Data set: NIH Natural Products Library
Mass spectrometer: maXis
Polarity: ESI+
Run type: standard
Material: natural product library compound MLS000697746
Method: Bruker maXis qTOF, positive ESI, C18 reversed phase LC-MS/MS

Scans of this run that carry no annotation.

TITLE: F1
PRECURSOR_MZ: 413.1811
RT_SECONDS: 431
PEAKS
  122.995(82%)
  129.072(9%)
  144.090(83%)
  189.953(35%)
  280.961(61%)
  296.267(100%)
  327.079(80%)
  328.917(67%)
  369.767(44%)
  370.100(89%)
  371.163(82%)
  372.878(43%)
  376.233(22%)
  392.105(74%)

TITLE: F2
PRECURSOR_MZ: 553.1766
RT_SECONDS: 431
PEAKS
  128.950(41%)
  198.962(36%)
  226.091(47%)
  298.350(41%)
  302.029(42%)
  332.199(42%)
  349.207(36%)
  386.173(40%)
  405.339(42%)
  441.133(49%)
  492.333(42%)
  516.767(36%)
  550.628(62%)
  551.629(100%)

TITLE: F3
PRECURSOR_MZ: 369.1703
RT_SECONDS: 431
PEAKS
  130.119(60%)
  133.108(60%)
  169.056(100%)
  183.886(78%)
  226.046(10%)
  267.004(82%)
  297.158(72%)
  315.153(48%)
  325.343(68%)
  331.098(92%)
  353.198(18%)

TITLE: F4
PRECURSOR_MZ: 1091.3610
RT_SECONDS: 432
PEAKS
  240.963(40%)
  242.918(15%)
  242.953(26%)
  362.937(14%)
  409.151(26%)
  410.149(22%)
  411.147(21%)
  412.136(19%)
  577.225(14%)
  577.332(100%)
  578.332(38%)
  579.330(35%)
  580.334(24%)
  580.936(14%)

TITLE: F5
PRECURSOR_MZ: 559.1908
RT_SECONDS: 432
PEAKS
  185.889(61%)
  333.307(39%)
  362.729(64%)
  413.902(46%)
  437.487(96%)
  445.193(57%)
  450.204(100%)
  465.535(82%)
  471.238(39%)
  479.182(61%)
  534.756(91%)
  551.949(41%)
  557.358(61%)
  557.424(54%)

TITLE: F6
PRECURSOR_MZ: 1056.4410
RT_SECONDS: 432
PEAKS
  537.393(100%)
  538.398(85%)
  539.395(40%)
  540.395(13%)
  541.390(2%)

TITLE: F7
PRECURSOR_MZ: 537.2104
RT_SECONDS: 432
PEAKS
  124.121(31%)
  161.071(32%)
  203.218(29%)
  216.979(34%)
  224.881(29%)
  256.195(38%)
  303.906(32%)
  332.773(32%)
  352.895(32%)
  369.201(100%)
  370.213(50%)
  408.908(31%)
  410.085(35%)
  480.682(45%)

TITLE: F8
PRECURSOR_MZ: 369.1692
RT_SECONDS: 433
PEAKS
  185.005(100%)
  245.859(35%)
  268.323(23%)
  282.270(65%)
  324.331(48%)
  325.361(33%)
  326.324(56%)

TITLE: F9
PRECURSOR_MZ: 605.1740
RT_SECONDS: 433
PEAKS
  123.114(10%)
  129.054(11%)
  164.984(10%)
  234.954(10%)
  279.156(12%)
  421.219(9%)
  483.755(10%)
  537.393(100%)
  538.283(10%)
  538.392(19%)
  539.396(14%)
  603.401(22%)
  603.462(14%)
  603.515(11%)

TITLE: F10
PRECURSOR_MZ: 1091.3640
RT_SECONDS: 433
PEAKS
  115.055(14%)
  240.962(37%)
  308.234(15%)
  409.148(17%)
  410.155(21%)
  411.142(22%)
  412.159(12%)
  574.817(12%)
  577.329(100%)
  578.328(44%)
  579.332(76%)
  580.336(12%)
  581.310(17%)
  693.480(13%)

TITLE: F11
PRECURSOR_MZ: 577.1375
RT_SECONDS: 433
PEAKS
  97.030(47%)
  135.159(62%)
  143.014(47%)
  161.028(41%)
  240.964(100%)
  241.964(35%)
  242.956(39%)
  246.124(41%)
  403.329(34%)
  409.146(56%)
  410.153(41%)
  537.743(37%)
  575.378(67%)
  575.428(50%)

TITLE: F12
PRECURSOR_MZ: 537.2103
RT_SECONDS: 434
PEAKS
  144.961(37%)
  145.017(23%)
  228.290(24%)
  279.276(24%)
  345.923(27%)
  366.213(29%)
  369.209(100%)
  370.202(39%)
  383.385(28%)
  390.963(24%)
  464.411(27%)
  486.139(24%)
  524.647(26%)
  534.512(25%)

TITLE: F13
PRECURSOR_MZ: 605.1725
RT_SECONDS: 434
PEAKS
  129.989(14%)
  230.989(9%)
  325.267(9%)
  388.817(10%)
  512.154(9%)
  531.925(14%)
  537.390(100%)
  537.503(13%)
  538.393(34%)
  539.400(23%)
  540.423(10%)
  548.508(11%)
  603.396(23%)
  603.432(15%)

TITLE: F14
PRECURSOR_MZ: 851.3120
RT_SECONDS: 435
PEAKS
  107.971(22%)
  115.021(27%)
  134.997(30%)
  143.017(100%)
  265.961(45%)
  278.255(32%)
  291.881(24%)
  335.181(25%)
  336.176(23%)
  442.137(30%)
  537.390(55%)
  538.395(23%)
  539.407(26%)
  807.992(24%)

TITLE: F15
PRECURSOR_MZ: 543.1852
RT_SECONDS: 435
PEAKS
  97.038(39%)
  160.932(43%)
  162.936(66%)
  177.192(50%)
  222.989(49%)
  230.994(45%)
  252.965(42%)
  254.087(41%)
  261.034(48%)
  330.101(45%)
  466.369(43%)
  509.158(48%)
  540.394(100%)
  541.409(42%)

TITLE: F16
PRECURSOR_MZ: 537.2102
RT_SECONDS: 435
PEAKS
  204.827(74%)
  211.095(67%)
  275.824(96%)
  314.871(72%)
  318.778(76%)
  354.839(85%)
  369.210(100%)
  370.214(90%)
  373.859(60%)
  380.445(64%)
  442.665(60%)
  448.285(64%)
  532.426(64%)
  535.180(69%)

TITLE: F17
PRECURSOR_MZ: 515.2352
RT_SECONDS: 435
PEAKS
  104.951(4%)
  105.003(18%)
  106.004(5%)
  115.022(28%)
  117.097(4%)
  133.031(17%)
  140.088(4%)
  143.017(100%)
  144.021(19%)
  145.012(14%)
  161.029(10%)
  226.951(4%)
  234.920(5%)
  300.051(5%)

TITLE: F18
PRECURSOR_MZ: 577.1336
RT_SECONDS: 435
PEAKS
  168.938(94%)
  170.036(48%)
  188.951(54%)
  240.958(100%)
  242.960(41%)
  243.968(53%)
  289.174(62%)
  304.737(41%)
  409.152(58%)
  411.134(44%)
  411.162(76%)
  532.284(41%)
  574.832(51%)
  575.372(40%)

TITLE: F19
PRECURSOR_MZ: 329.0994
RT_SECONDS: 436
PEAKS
  95.081(47%)
  134.939(100%)
  142.993(43%)
  144.932(46%)
  146.936(40%)
  146.991(49%)
  152.959(43%)
  158.972(43%)
  164.932(89%)
  180.947(64%)
  194.951(44%)
  216.990(43%)
  220.984(41%)
  225.045(45%)

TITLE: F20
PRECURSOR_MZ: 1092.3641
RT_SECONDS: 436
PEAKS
  242.960(29%)
  270.970(9%)
  346.780(9%)
  409.146(50%)
  410.153(12%)
  411.143(22%)
  411.218(9%)
  412.154(13%)
  429.370(9%)
  577.335(100%)
  578.333(13%)
  579.335(46%)
  580.334(15%)
  581.342(12%)

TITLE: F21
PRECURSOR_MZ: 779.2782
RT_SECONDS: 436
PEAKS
  129.988(75%)
  159.024(54%)
  198.956(67%)
  226.954(69%)
  237.297(100%)
  263.155(62%)
  265.137(54%)
  265.202(59%)
  265.952(69%)
  515.366(67%)
  539.406(56%)
  579.326(62%)
  604.367(84%)
  749.431(72%)

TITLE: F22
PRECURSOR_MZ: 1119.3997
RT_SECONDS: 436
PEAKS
  109.968(10%)
  158.967(7%)
  164.921(8%)
  264.917(8%)
  333.191(8%)
  354.846(8%)
  382.914(7%)
  405.852(9%)
  465.699(9%)
  487.325(8%)
  536.885(8%)
  537.396(100%)
  538.393(49%)
  539.384(13%)

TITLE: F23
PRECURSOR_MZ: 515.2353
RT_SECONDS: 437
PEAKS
  105.002(23%)
  113.952(5%)
  115.022(65%)
  116.018(5%)
  117.018(10%)
  133.031(20%)
  142.812(6%)
  142.978(5%)
  143.017(100%)
  144.017(21%)
  145.012(15%)
  161.027(13%)
  162.025(7%)
  167.067(5%)

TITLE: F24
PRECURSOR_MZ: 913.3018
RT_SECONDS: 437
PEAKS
  184.896(7%)
  192.800(6%)
  198.204(7%)
  222.031(6%)
  270.142(6%)
  272.170(8%)
  395.244(6%)
  398.229(6%)
  399.209(100%)
  399.344(6%)
  400.211(35%)
  401.210(11%)
  402.199(9%)
  537.406(7%)

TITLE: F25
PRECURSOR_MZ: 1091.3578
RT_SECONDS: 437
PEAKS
  160.816(9%)
  240.958(26%)
  242.850(9%)
  293.890(9%)
  350.309(10%)
  369.044(11%)
  409.144(41%)
  411.144(28%)
  537.332(9%)
  577.332(100%)
  578.338(27%)
  579.329(81%)
  580.337(15%)
  581.343(10%)

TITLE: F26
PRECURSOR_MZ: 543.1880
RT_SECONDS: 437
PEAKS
  143.107(47%)
  164.946(45%)
  169.036(47%)
  180.953(59%)
  184.994(44%)
  190.981(46%)
  214.967(47%)
  221.003(51%)
  329.101(60%)
  329.106(48%)
  498.406(55%)
  540.399(100%)
  541.356(71%)
  541.403(61%)

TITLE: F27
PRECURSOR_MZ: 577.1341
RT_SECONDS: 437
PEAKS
  149.019(64%)
  168.938(100%)
  215.142(41%)
  222.951(48%)
  242.959(73%)
  243.959(65%)
  282.294(55%)
  369.232(43%)
  371.166(61%)
  409.142(44%)
  410.153(47%)
  426.418(52%)
  442.233(38%)
  575.389(40%)

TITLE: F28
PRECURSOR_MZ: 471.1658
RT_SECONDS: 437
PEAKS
  116.050(81%)
  167.900(9%)
  172.119(79%)
  262.229(51%)
  265.218(55%)
  326.820(100%)
  360.719(19%)
  409.045(51%)
  469.382(49%)

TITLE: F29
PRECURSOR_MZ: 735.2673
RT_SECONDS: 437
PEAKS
  131.083(65%)
  181.052(65%)
  226.951(68%)
  279.096(56%)
  299.119(67%)
  311.293(71%)
  315.181(100%)
  320.932(56%)
  380.957(71%)
  572.296(56%)
  603.369(56%)
  669.421(64%)
  732.463(62%)
  733.314(70%)

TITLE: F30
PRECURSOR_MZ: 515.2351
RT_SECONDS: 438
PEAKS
  103.022(3%)
  104.999(14%)
  115.021(32%)
  116.023(5%)
  120.024(3%)
  133.032(20%)
  135.122(3%)
  143.016(100%)
  144.018(5%)
  145.013(8%)
  161.023(12%)
  162.035(3%)
  278.185(3%)
  468.912(3%)

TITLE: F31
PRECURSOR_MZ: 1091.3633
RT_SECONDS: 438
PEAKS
  152.957(10%)
  240.959(31%)
  242.956(17%)
  409.148(32%)
  410.122(14%)
  411.144(13%)
  538.384(10%)
  575.430(12%)
  577.331(100%)
  578.334(19%)
  579.210(10%)
  579.329(41%)
  580.334(52%)
  581.325(14%)

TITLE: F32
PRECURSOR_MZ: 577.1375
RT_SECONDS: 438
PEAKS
  170.937(31%)
  174.124(35%)
  233.057(35%)
  242.965(34%)
  300.854(32%)
  308.909(36%)
  325.210(49%)
  408.204(43%)
  409.140(100%)
  411.140(62%)
  417.741(40%)
  455.311(35%)
  575.368(34%)
  575.410(33%)

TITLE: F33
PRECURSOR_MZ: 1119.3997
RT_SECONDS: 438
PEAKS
  98.115(6%)
  197.001(6%)
  265.967(6%)
  312.959(6%)
  313.237(7%)
  466.811(8%)
  502.823(6%)
  537.393(100%)
  537.474(10%)
  538.250(7%)
  538.392(25%)
  539.326(6%)
  539.395(21%)
  581.674(7%)

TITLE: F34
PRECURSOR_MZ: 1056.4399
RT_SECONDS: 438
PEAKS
  537.394(100%)
  538.397(97%)
  539.395(37%)
  540.393(9%)
  541.396(3%)

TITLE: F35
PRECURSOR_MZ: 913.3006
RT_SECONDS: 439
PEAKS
  129.983(29%)
  175.812(28%)
  217.003(29%)
  258.244(24%)
  300.129(25%)
  397.189(28%)
  399.206(100%)
  400.207(40%)
  401.213(25%)
  402.220(27%)
  420.218(26%)
  537.385(24%)
  560.331(25%)
  682.435(42%)

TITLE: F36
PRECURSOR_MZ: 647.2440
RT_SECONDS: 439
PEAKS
  95.085(82%)
  121.006(84%)
  121.098(55%)
  123.010(63%)
  131.165(72%)
  132.102(57%)
  137.014(53%)
  138.011(79%)
  157.015(61%)
  202.994(57%)
  537.394(59%)
  561.379(100%)
  584.391(57%)
  643.391(67%)

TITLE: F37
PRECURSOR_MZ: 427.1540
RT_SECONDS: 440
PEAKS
  283.268(96%)
  311.303(67%)
  312.296(100%)
  317.135(58%)
  407.212(75%)
  409.279(60%)
  419.089(15%)
  427.158(40%)

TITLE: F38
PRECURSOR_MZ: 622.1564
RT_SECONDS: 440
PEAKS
  105.034(35%)
  171.941(34%)
  196.918(32%)
  232.994(30%)
  241.959(34%)
  242.956(46%)
  244.960(31%)
  410.154(39%)
  411.150(32%)
  537.396(100%)
  538.421(43%)
  579.332(52%)
  601.362(34%)
  619.434(41%)

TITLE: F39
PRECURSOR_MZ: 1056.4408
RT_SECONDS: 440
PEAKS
  537.395(100%)
  538.398(86%)
  539.395(36%)
  540.397(11%)
  541.395(2%)

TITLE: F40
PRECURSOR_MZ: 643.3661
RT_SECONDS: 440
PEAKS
  120.988(48%)
  121.016(73%)
  122.016(53%)
  130.164(49%)
  133.979(49%)
  137.002(51%)
  138.015(77%)
  139.009(54%)
  139.027(54%)
  373.306(54%)
  391.308(94%)
  486.310(47%)
  607.360(53%)
  641.423(100%)

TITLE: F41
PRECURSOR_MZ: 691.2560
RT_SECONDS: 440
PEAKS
  148.032(95%)
  173.080(83%)
  173.152(68%)
  179.905(68%)
  197.144(65%)
  243.158(56%)
  311.289(75%)
  340.779(70%)
  369.232(60%)
  399.148(56%)
  537.399(100%)
  629.423(70%)
  671.054(79%)
  689.521(57%)

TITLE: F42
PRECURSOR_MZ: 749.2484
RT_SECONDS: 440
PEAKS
  195.095(47%)
  251.089(54%)
  283.265(51%)
  287.150(49%)
  381.101(48%)
  537.394(57%)
  577.340(75%)
  631.417(46%)
  655.320(54%)
  688.537(54%)
  703.491(67%)
  709.378(100%)
  711.372(73%)
  711.416(100%)

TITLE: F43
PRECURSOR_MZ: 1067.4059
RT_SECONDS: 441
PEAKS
  433.285(10%)
  494.717(9%)
  537.393(53%)
  538.391(10%)
  539.240(9%)
  551.409(21%)
  552.412(12%)
  553.259(13%)
  553.366(100%)
  554.275(9%)
  554.369(36%)
  555.237(9%)
  555.369(17%)
  556.371(9%)

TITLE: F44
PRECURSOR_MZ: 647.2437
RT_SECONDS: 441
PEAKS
  109.104(98%)
  119.019(88%)
  121.014(76%)
  130.155(98%)
  239.146(90%)
  271.170(80%)
  279.080(92%)
  506.226(80%)
  523.472(78%)
  538.436(78%)
  538.510(82%)
  561.389(100%)
  584.382(92%)
  606.400(88%)

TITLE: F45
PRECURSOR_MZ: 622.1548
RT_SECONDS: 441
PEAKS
  166.800(36%)
  168.938(42%)
  216.956(41%)
  240.960(70%)
  242.957(58%)
  256.259(41%)
  410.144(58%)
  537.395(100%)
  538.384(70%)
  539.391(52%)
  565.532(43%)
  579.325(63%)
  596.370(38%)
  620.419(45%)

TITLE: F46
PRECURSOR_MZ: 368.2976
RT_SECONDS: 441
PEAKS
  143.088(100%)
  148.124(49%)
  159.115(55%)
  171.151(71%)
  184.888(98%)
  227.185(59%)
  248.987(55%)
  255.259(53%)
  283.034(94%)
  296.133(63%)
  310.118(57%)
  319.276(71%)
  340.166(55%)
  352.395(69%)

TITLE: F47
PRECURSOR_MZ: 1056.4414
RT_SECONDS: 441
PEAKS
  537.395(97%)
  538.398(100%)
  539.398(34%)
  540.396(14%)

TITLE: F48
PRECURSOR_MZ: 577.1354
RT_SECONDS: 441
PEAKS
  107.969(27%)
  117.037(28%)
  151.937(18%)
  168.938(20%)
  171.931(21%)
  176.092(21%)
  236.173(22%)
  240.960(100%)
  242.961(49%)
  284.868(20%)
  293.178(18%)
  409.215(19%)
  463.301(18%)
  487.369(17%)

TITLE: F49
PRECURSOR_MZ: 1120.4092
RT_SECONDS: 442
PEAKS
  265.968(9%)
  332.813(9%)
  369.228(9%)
  407.719(9%)
  474.875(10%)
  496.662(9%)
  536.932(9%)
  537.389(100%)
  537.519(12%)
  538.399(43%)
  539.373(16%)
  539.405(13%)
  539.442(9%)
  609.293(10%)

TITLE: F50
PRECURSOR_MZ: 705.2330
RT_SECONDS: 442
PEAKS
  129.987(92%)
  211.101(79%)
  213.124(85%)
  226.948(85%)
  227.957(100%)
  267.040(87%)
  417.238(83%)
  455.198(77%)
  511.317(87%)
  537.369(90%)
  537.411(96%)
  559.320(87%)
  564.377(81%)
  682.144(100%)

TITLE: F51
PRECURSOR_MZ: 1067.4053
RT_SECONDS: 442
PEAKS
  358.665(10%)
  537.397(29%)
  538.397(15%)
  539.384(12%)
  551.407(13%)
  553.243(24%)
  553.366(100%)
  554.247(15%)
  554.375(31%)
  554.468(11%)
  555.286(11%)
  555.364(16%)
  556.379(11%)
  665.724(11%)

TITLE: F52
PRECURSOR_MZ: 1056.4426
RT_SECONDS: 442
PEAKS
  537.395(100%)
  538.397(94%)
  539.396(31%)
  540.397(10%)
  541.399(2%)

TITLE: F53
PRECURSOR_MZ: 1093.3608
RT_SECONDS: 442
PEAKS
  102.134(8%)
  178.190(9%)
  240.957(38%)
  242.958(18%)
  409.142(30%)
  410.153(10%)
  411.145(18%)
  522.880(9%)
  537.392(10%)
  577.332(100%)
  578.336(39%)
  579.332(79%)
  580.332(26%)
  581.338(10%)

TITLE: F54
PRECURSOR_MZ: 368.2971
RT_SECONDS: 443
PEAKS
  151.849(100%)
  151.866(57%)
  151.932(15%)
  159.112(68%)
  164.061(55%)
  214.084(9%)
  278.176(79%)
  282.277(49%)
  286.782(9%)
  324.321(85%)

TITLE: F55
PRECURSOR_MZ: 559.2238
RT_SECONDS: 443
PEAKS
  204.081(86%)
  223.213(69%)
  243.126(100%)
  283.258(71%)
  333.169(80%)
  401.744(75%)
  408.981(75%)
  431.261(88%)
  432.713(92%)
  470.491(73%)
  472.241(90%)
  502.382(80%)
  505.406(86%)
  520.575(92%)

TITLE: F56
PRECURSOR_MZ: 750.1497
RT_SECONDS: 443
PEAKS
  197.975(40%)
  226.942(38%)
  227.207(38%)
  346.731(38%)
  387.202(50%)
  537.393(43%)
  539.554(40%)
  632.411(38%)
  653.295(79%)
  659.489(40%)
  693.341(56%)
  709.376(100%)
  710.398(68%)
  711.370(56%)

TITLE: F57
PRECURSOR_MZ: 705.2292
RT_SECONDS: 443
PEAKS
  215.981(50%)
  308.305(54%)
  311.170(50%)
  362.869(42%)
  388.327(47%)
  537.381(100%)
  538.402(42%)
  539.392(60%)
  554.262(46%)
  592.381(47%)
  643.396(47%)
  665.421(51%)
  701.461(45%)
  703.420(60%)

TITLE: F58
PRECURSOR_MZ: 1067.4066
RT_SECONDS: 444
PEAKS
  218.992(13%)
  301.279(15%)
  335.217(13%)
  337.941(13%)
  338.175(12%)
  411.352(14%)
  458.805(15%)
  476.898(12%)
  537.390(48%)
  538.089(12%)
  551.418(42%)
  553.366(100%)
  554.367(42%)
  555.366(28%)

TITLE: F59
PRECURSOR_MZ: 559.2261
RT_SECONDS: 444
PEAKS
  135.004(65%)
  173.078(55%)
  183.842(100%)
  253.152(57%)
  281.302(68%)
  301.204(66%)
  302.212(57%)
  435.006(74%)
  440.152(60%)
  453.403(57%)
  475.803(55%)
  489.247(55%)
  506.799(49%)
  543.314(68%)

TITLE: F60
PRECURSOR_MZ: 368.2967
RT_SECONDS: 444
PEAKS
  108.987(100%)
  176.949(72%)
  183.185(98%)
  268.238(44%)
  324.314(85%)
  335.272(44%)
  366.278(44%)
  366.754(46%)
